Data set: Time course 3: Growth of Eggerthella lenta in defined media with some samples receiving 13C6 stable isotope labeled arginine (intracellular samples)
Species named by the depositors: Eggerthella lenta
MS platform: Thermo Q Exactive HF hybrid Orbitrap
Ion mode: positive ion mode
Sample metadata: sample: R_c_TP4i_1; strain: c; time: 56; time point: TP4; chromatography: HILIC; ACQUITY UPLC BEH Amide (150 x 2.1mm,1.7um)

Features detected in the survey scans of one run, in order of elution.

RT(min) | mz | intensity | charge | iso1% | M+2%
10.20 | 213.8677 | 4.9e4 | - | - | -
10.20 | 159.0265 | 4.8e4 | - | - | -
10.20 | 72.0444 | 3.4e4 | - | - | -
10.21 | 78.0422 | 7.7e4 | - | - | -
10.21 | 492.8169 | 5.1e4 | - | - | -
10.21 | 215.0341 | 4.1e4 | - | - | -
10.21 | 471.7967 | 4.1e4 | - | - | -
10.21 | 145.1701 | 3.4e4 | - | - | -
10.21 | 512.8229 | 3.3e4 | - | - | -
10.22 | 215.1053 | 1.2e5 | - | - | -
10.22 | 158.0348 | 6.1e4 | - | - | -
10.22 | 100.0774 | 4.0e4 | - | - | -
10.22 | 495.8141 | 3.0e4 | - | - | -
10.23 | 214.1301 | 8.6e4 | - | - | -
10.23 | 214.0516 | 8.5e4 | - | - | -
10.23 | 119.0856 | 8.3e4 | - | - | -
10.23 | 214.3139 | 6.9e4 | - | - | -
10.23 | 196.1835 | 6.8e4 | - | - | -
10.25 | 70.0652 | 1.9e5 | - | - | -
10.25 | 87.0918 | 1.7e5 | - | - | -
10.25 | 303.8840 | 1.5e5 | - | - | -
10.25 | 214.2094 | 5.2e4 | - | - | -
10.25 | 562.8460 | 4.0e4 | - | - | -
10.26 | 214.1477 | 3.8e5 | 1 | 11 | -
10.26 | 73.0890 | 4.2e4 | - | - | -
10.26 | 154.0445 | 4.1e4 | - | - | -
10.27 | 214.1507 | 2.0e5 | - | - | -
10.27 | 288.1965 | 3.6e4 | - | - | -
10.28 | 214.2107 | 6.9e4 | - | - | -
10.29 | 90.0550 | 3.9e5 | - | - | -
10.30 | 84.9598 | 1.9e5 | - | - | -
10.30 | 215.1045 | 1.1e5 | - | - | -
10.30 | 214.0463 | 7.2e4 | - | - | -
10.30 | 192.1018 | 3.6e4 | - | - | -
10.30 | 304.8932 | 3.6e4 | - | - | -
10.31 | 231.1109 | 1.2e5 | - | - | -
10.31 | 197.1679 | 1.0e5 | - | - | -
10.31 | 159.0265 | 6.0e4 | - | - | -
10.31 | 90.9768 | 3.1e4 | - | - | -
10.32 | 214.1446 | 3.2e5 | - | - | -
10.32 | 78.0422 | 5.3e4 | - | - | -
10.32 | 220.8916 | 4.4e4 | - | - | -
10.32 | 73.0890 | 3.6e4 | - | - | -
10.32 | 287.8887 | 3.6e4 | - | - | -
10.33 | 196.1794 | 1.9e5 | - | - | -
10.33 | 61.0398 | 1.6e5 | - | - | -
10.35 | 214.1472 | 3.5e5 | - | - | -
10.35 | 214.0353 | 2.6e5 | - | - | -
10.35 | 215.0775 | 4.7e4 | - | - | -
10.37 | 113.9638 | 1.9e5 | - | - | -
10.37 | 87.0917 | 1.5e5 | - | - | -
10.39 | 198.1769 | 2.6e5 | - | - | -
10.39 | 214.0412 | 5.4e4 | - | - | -
10.39 | 100.0777 | 3.5e4 | - | - | -
10.40 | 213.9748 | 5.6e4 | - | - | -
10.41 | 219.0481 | 5.9e4 | - | - | -
10.42 | 114.0915 | 3.8e5 | - | - | -
10.43 | 88.0758 | 2.1e5 | - | - | -
10.43 | 200.0743 | 6.2e4 | - | - | -
10.43 | 196.1530 | 6.0e4 | - | - | -
10.43 | 239.1495 | 4.5e4 | - | - | -
10.44 | 100.1122 | 1.3e5 | - | - | -
10.44 | 214.9774 | 8.4e4 | - | - | -
10.44 | 155.1180 | 4.0e4 | - | - | -
10.44 | 198.1342 | 3.2e4 | - | - | -
10.45 | 196.1209 | 5.2e4 | - | - | -
10.45 | 153.1024 | 3.4e4 | - | - | -
10.45 | 106.0495 | 3.2e4 | - | - | -
10.47 | 606.8725 | 3.8e4 | - | - | -
10.48 | 215.1037 | 1.3e5 | - | - | -
10.48 | 150.1277 | 3.4e4 | - | - | -
10.49 | 214.1155 | 1.7e5 | - | - | -
10.50 | 177.9580 | 6.1e4 | - | - | -
10.50 | 214.1335 | 5.4e4 | - | - | -
10.50 | 214.1709 | 3.7e4 | - | - | -
10.50 | 79.0178 | 3.3e4 | - | - | -
10.50 | 156.1021 | 3.2e4 | - | - | -
10.51 | 214.0500 | 9.4e4 | - | - | -
10.51 | 185.0230 | 4.4e4 | - | - | -
10.51 | 185.9886 | 3.1e4 | - | - | -
10.52 | 120.1035 | 3.5e5 | - | - | -
10.52 | 196.1804 | 1.9e5 | - | - | -
10.52 | 87.0918 | 1.4e5 | - | - | -
10.52 | 196.1835 | 8.5e4 | - | - | -
10.52 | 159.0265 | 4.3e4 | - | - | -
10.53 | 214.0347 | 2.7e5 | - | - | -
10.53 | 74.0601 | 1.7e5 | - | - | -
10.53 | 214.2035 | 7.2e4 | - | - | -
10.53 | 218.0844 | 4.0e4 | - | - | -
10.54 | 214.1497 | 2.7e5 | - | - | -
10.54 | 231.1107 | 1.4e5 | - | - | -
10.54 | 255.9444 | 5.9e4 | - | - | -
10.54 | 154.1227 | 3.4e4 | - | - | -
10.54 | 540.8334 | 3.2e4 | - | - | -
10.56 | 118.0884 | 3.5e4 | - | - | -
10.56 | 171.1128 | 3.1e4 | - | - | -
10.57 | 74.0983 | 4.3e4 | - | - | -
10.59 | 143.9970 | 2.6e5 | - | - | -
10.59 | 74.0601 | 1.7e5 | - | - | -
10.60 | 214.1191 | 1.3e5 | - | - | -
10.60 | 158.0207 | 1.1e5 | - | - | -
10.60 | 220.9343 | 5.1e4 | - | - | -
10.60 | 220.1703 | 4.5e4 | - | - | -
10.60 | 215.0357 | 4.1e4 | - | - | -
10.60 | 106.0496 | 3.3e4 | - | - | -
10.61 | 70.0653 | 2.1e5 | - | - | -
10.61 | 101.0791 | 1.4e5 | - | - | -
10.61 | 119.0856 | 8.2e4 | - | - | -
10.61 | 158.0347 | 6.2e4 | - | - | -
10.61 | 213.9677 | 5.0e4 | - | - | -
10.61 | 214.9172 | 5.0e4 | - | - | -
10.61 | 152.9474 | 4.6e4 | - | - | -
10.61 | 228.2316 | 4.2e4 | - | - | -
10.61 | 288.1965 | 4.0e4 | - | - | -
10.62 | 271.9171 | 9.3e4 | - | - | -
10.62 | 216.0739 | 9.1e4 | - | - | -
10.62 | 298.8779 | 6.7e4 | - | - | -
10.62 | 196.2198 | 6.3e4 | - | - | -
10.62 | 88.9526 | 3.9e4 | - | - | -
10.62 | 129.9793 | 3.6e4 | - | - | -
10.63 | 230.8902 | 6.1e4 | - | - | -
10.63 | 159.0267 | 5.1e4 | - | - | -
10.63 | 628.3838 | 4.2e4 | - | - | -
10.63 | 214.0170 | 3.6e4 | - | - | -
10.63 | 217.0824 | 3.2e4 | - | - | -
10.67 | 61.0399 | 1.7e5 | - | - | -
10.67 | 158.0192 | 7.1e4 | - | - | -
10.69 | 86.0601 | 2.5e5 | - | - | -
10.69 | 214.0603 | 1.7e5 | - | - | -
10.69 | 196.1559 | 1.0e5 | - | - | -
10.69 | 215.0770 | 5.6e4 | - | - | -
10.69 | 343.2123 | 3.3e4 | - | - | -
10.69 | 223.0546 | 3.2e4 | - | - | -
10.70 | 214.0670 | 2.5e5 | - | - | -
10.70 | 198.1769 | 2.5e5 | - | - | -
10.70 | 213.8670 | 4.4e4 | - | - | -
10.70 | 133.0318 | 3.2e4 | - | - | -
10.71 | 74.0601 | 2.2e5 | - | - | -
10.71 | 128.0707 | 1.3e5 | - | - | -
10.71 | 195.1227 | 4.7e4 | - | - | -
10.71 | 227.2196 | 4.0e4 | - | - | -
10.72 | 200.0745 | 6.3e4 | - | - | -
10.72 | 230.0856 | 3.1e4 | - | - | -
10.73 | 88.0232 | 3.2e4 | - | - | -
10.74 | 78.0422 | 5.5e4 | - | - | -
10.74 | 518.3181 | 3.7e4 | - | - | -
10.75 | 196.1657 | 4.0e5 | - | - | -
10.75 | 216.0806 | 1.1e5 | - | - | -
10.75 | 118.0686 | 4.5e4 | - | - | -
10.75 | 199.9754 | 3.5e4 | - | - | -
10.79 | 214.1459 | 3.7e5 | 1 | 12 | -
10.79 | 75.0553 | 3.2e4 | - | - | -
10.80 | 195.1232 | 5.1e4 | - | - | -
10.80 | 73.0890 | 4.2e4 | - | - | -
10.80 | 161.0264 | 3.2e4 | - | - | -
10.81 | 214.0638 | 1.8e5 | - | - | -
10.81 | 141.9621 | 3.2e4 | - | - | -
10.83 | 536.1663 | 3.7e4 | - | - | -
10.83 | 181.9880 | 3.5e4 | - | - | -
10.84 | 214.1259 | 8.6e4 | - | - | -
10.84 | 214.2122 | 5.0e4 | - | - | -
10.85 | 78.0423 | 6.1e4 | - | - | -
10.86 | 214.2030 | 5.1e4 | - | - | -
10.86 | 215.0772 | 4.3e4 | - | - | -
10.86 | 562.8457 | 3.3e4 | - | - | -
10.88 | 90.0550 | 4.1e5 | - | - | -
10.88 | 215.1051 | 1.2e5 | - | - | -
10.88 | 138.9955 | 6.9e4 | - | - | -
10.88 | 200.0743 | 4.4e4 | - | - | -
10.88 | 220.9342 | 4.2e4 | - | - | -
10.89 | 114.0915 | 4.1e5 | 1 | 8 | -
10.89 | 214.0351 | 2.8e5 | - | - | -
10.89 | 74.0601 | 2.3e5 | - | - | -
10.89 | 70.0653 | 2.2e5 | - | - | -
10.89 | 196.1463 | 3.2e4 | - | - | -
10.90 | 130.0864 | 2.5e5 | - | - | -
10.90 | 84.0809 | 1.3e5 | - | - | -
10.90 | 214.0497 | 8.2e4 | - | - | -
10.90 | 198.1962 | 7.0e4 | - | - | -
10.90 | 219.0482 | 6.5e4 | - | - | -
10.90 | 196.1836 | 6.2e4 | - | - | -
10.90 | 118.0688 | 4.0e4 | - | - | -
10.90 | 170.1174 | 3.1e4 | - | - | -
10.91 | 214.1486 | 3.9e5 | - | - | -
10.91 | 214.1121 | 3.0e5 | - | - | -
10.91 | 196.1527 | 6.5e4 | - | - | -
10.91 | 196.2215 | 6.3e4 | - | - | -
10.91 | 606.8723 | 4.2e4 | - | - | -
10.92 | 214.0291 | 2.5e5 | - | - | -
10.92 | 215.0807 | 1.0e5 | - | - | -
10.92 | 141.9620 | 3.1e4 | - | - | -
10.93 | 214.0706 | 4.0e5 | - | - | -
10.94 | 214.1367 | 6.5e4 | - | - | -
10.94 | 195.1230 | 5.6e4 | - | - | -
10.94 | 119.0855 | 5.4e4 | - | - | -
10.94 | 228.2323 | 5.2e4 | - | - | -
10.95 | 114.0915 | 4.1e5 | - | - | -
10.98 | 197.1679 | 8.2e4 | - | - | -
10.98 | 214.2039 | 6.0e4 | - | - | -
10.99 | 196.1507 | 6.0e4 | - | - | -
